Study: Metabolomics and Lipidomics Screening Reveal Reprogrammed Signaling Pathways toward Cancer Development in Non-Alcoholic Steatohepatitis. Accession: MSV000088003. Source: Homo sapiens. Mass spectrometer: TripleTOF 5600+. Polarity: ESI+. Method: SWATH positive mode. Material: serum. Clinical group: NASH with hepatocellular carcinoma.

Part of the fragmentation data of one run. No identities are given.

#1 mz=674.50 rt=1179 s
184.0755 [39%]
562.3315 [29%]
563.3387 [12%]
655.3869 [100%]
656.3828 [48%]
656.4976 [54%]
657.3910 [23%]
657.4866 [26%]
661.4424 [29%]
662.4602 [14%]

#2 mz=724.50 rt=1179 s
184.0727 [26%]
562.3253 [43%]
563.3288 [16%]
700.4081 [23%]
701.4099 [29%]
701.5488 [15%]
705.4721 [13%]
709.4163 [13%]
715.4747 [14%]
722.5021 [100%]

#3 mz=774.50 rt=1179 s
503.2501 [22%]
562.3260 [100%]
563.3315 [24%]
752.4918 [22%]
758.2285 [25%]
759.5424 [18%]
760.2198 [24%]
766.5265 [86%]
767.5397 [32%]
769.3708 [19%]

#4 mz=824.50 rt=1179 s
184.0737 [16%]
503.2554 [16%]
546.3526 [37%]
562.3289 [100%]
563.3293 [27%]
810.5681 [38%]
811.5589 [34%]
812.5507 [19%]
818.6477 [14%]
820.5390 [14%]

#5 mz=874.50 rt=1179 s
546.3523 [20%]
562.3275 [100%]
563.3270 [25%]
564.3314 [11%]
627.5387 [12%]
854.5696 [28%]
855.5700 [16%]
856.5417 [12%]
862.5425 [11%]
864.6495 [12%]

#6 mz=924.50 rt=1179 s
546.3494 [62%]
547.3547 [21%]
562.3264 [100%]
563.3298 [35%]
564.3279 [15%]
627.5383 [16%]
903.5181 [14%]
908.6614 [14%]
909.6221 [16%]
920.6487 [18%]

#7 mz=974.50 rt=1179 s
503.2610 [11%]
546.3524 [63%]
547.3529 [17%]
562.3306 [100%]
563.3323 [32%]
564.3227 [13%]
958.9666 [8%]
961.6168 [8%]
964.6446 [10%]
966.6771 [11%]

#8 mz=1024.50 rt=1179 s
524.3672 [12%]
546.3538 [49%]
547.3585 [14%]
549.3542 [5%]
562.3267 [100%]
563.3257 [35%]
564.3253 [15%]
1003.5042 [7%]
1011.7067 [6%]
1022.5461 [6%]

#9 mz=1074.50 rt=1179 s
503.2627 [11%]
546.3553 [31%]
562.3268 [100%]
563.3309 [31%]
564.3344 [16%]
1052.6958 [12%]
1067.9410 [36%]
1069.7347 [35%]
1070.7186 [21%]
1071.7426 [10%]

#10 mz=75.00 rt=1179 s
53.0012 [12%]
55.0534 [4%]
58.0289 [7%]
59.0483 [100%]
60.0488 [9%]
61.0279 [9%]
69.0442 [13%]
70.0640 [6%]
72.0820 [5%]

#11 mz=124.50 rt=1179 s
58.0664 [37%]
59.0495 [68%]
59.0727 [23%]
65.0396 [65%]
72.0832 [16%]
73.0653 [36%]
77.0393 [22%]
91.0558 [16%]
118.0854 [100%]
121.0283 [57%]

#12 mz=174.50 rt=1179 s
73.0654 [15%]
91.0548 [13%]
102.0904 [15%]
107.0501 [17%]
135.0439 [31%]
135.1031 [13%]
149.0253 [64%]
158.0988 [18%]
158.1554 [100%]
162.1158 [22%]

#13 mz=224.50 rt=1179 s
91.0576 [14%]
129.0687 [13%]
149.0241 [100%]
159.0670 [24%]
205.1587 [79%]
206.1647 [14%]
207.1678 [15%]
214.0924 [14%]
217.1091 [14%]
220.1832 [28%]

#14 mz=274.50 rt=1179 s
57.0691 [5%]
74.0960 [7%]
149.0233 [100%]
150.0266 [20%]
205.0865 [7%]
256.3007 [5%]

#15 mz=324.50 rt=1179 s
107.0487 [38%]
147.0786 [33%]
149.0583 [39%]
181.0872 [100%]
237.1500 [52%]
295.2279 [29%]
300.3542 [84%]
301.1469 [45%]
304.3004 [54%]
317.1167 [67%]

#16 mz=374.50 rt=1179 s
149.0248 [100%]
163.0760 [23%]
329.2484 [28%]
331.2674 [41%]
347.2677 [25%]
349.2909 [53%]
350.2824 [26%]
357.2440 [24%]
369.2398 [26%]
371.3035 [25%]

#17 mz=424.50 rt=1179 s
347.3184 [44%]
371.2971 [41%]
387.3257 [48%]
393.3102 [40%]
401.3016 [100%]
403.3208 [62%]
406.2855 [38%]
414.3532 [38%]
419.3165 [41%]
421.3337 [35%]

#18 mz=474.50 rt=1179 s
341.0164 [80%]
429.0858 [62%]
429.3353 [43%]
445.1203 [100%]
445.3366 [56%]
447.3483 [59%]
452.3707 [48%]
457.2359 [87%]
461.3258 [54%]
463.3394 [59%]

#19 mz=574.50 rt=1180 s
104.1078 [12%]
503.2575 [29%]
504.2606 [10%]
524.3749 [5%]
559.4683 [5%]
562.3296 [100%]
563.3340 [39%]
564.3314 [21%]
565.3346 [5%]
567.3320 [4%]

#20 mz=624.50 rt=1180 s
184.0745 [32%]
355.0732 [55%]
546.3544 [31%]
562.3288 [71%]
610.1852 [74%]
611.1845 [51%]
611.3570 [100%]
612.3573 [41%]
617.4379 [59%]
618.4444 [30%]

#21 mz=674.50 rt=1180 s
184.0731 [43%]
562.3267 [42%]
655.3812 [100%]
656.3877 [47%]
656.4921 [74%]
657.3800 [19%]
657.5005 [28%]
661.4496 [32%]
662.4542 [20%]
664.4624 [18%]

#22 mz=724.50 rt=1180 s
184.0719 [31%]
562.3233 [47%]
563.3282 [12%]
700.4113 [24%]
701.4055 [23%]
702.5622 [15%]
715.5147 [13%]
717.5535 [16%]
722.5036 [100%]
724.5106 [14%]

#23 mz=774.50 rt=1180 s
184.0734 [18%]
503.2370 [16%]
562.3218 [87%]
752.5157 [19%]
758.2290 [24%]
759.2266 [35%]
760.2242 [28%]
764.4956 [18%]
766.5302 [100%]
767.5394 [48%]

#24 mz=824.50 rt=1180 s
184.0745 [17%]
546.3503 [14%]
562.3262 [100%]
563.3345 [31%]
564.3315 [13%]
801.4691 [15%]
803.4538 [14%]
810.5595 [44%]
811.5441 [38%]
812.5438 [21%]

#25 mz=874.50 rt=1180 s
546.3637 [23%]
562.3325 [100%]
563.3294 [19%]
599.5135 [13%]
851.5211 [15%]
854.5821 [28%]
864.6232 [23%]
867.5201 [15%]
869.5903 [15%]
872.1004 [19%]

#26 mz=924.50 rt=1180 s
546.3571 [38%]
562.3263 [100%]
563.3295 [32%]
564.3318 [14%]
902.5154 [14%]
903.4516 [15%]
906.2417 [15%]
907.2697 [15%]
920.6368 [14%]
921.6320 [23%]

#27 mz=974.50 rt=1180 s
503.2489 [10%]
546.3503 [51%]
547.3563 [16%]
562.3225 [100%]
563.3359 [25%]
564.3283 [24%]
958.1522 [13%]
958.5867 [11%]
961.4241 [10%]
971.6143 [11%]

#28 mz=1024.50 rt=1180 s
503.2466 [9%]
524.3646 [12%]
546.3533 [48%]
547.3608 [20%]
562.3268 [100%]
563.3344 [43%]
564.3320 [21%]
1008.6287 [13%]
1012.6971 [11%]
1015.6301 [9%]

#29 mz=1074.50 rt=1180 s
546.3588 [34%]
562.3280 [100%]
563.3297 [23%]
564.3221 [13%]
1054.7842 [15%]
1058.6433 [14%]
1067.7373 [12%]
1068.9823 [11%]
1069.7485 [23%]
1070.7087 [20%]

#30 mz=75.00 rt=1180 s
53.0012 [18%]
55.0526 [4%]
59.0491 [100%]
60.0449 [8%]
60.0806 [7%]
61.0261 [7%]
61.0397 [6%]
69.0423 [18%]
70.0659 [5%]
72.0793 [4%]
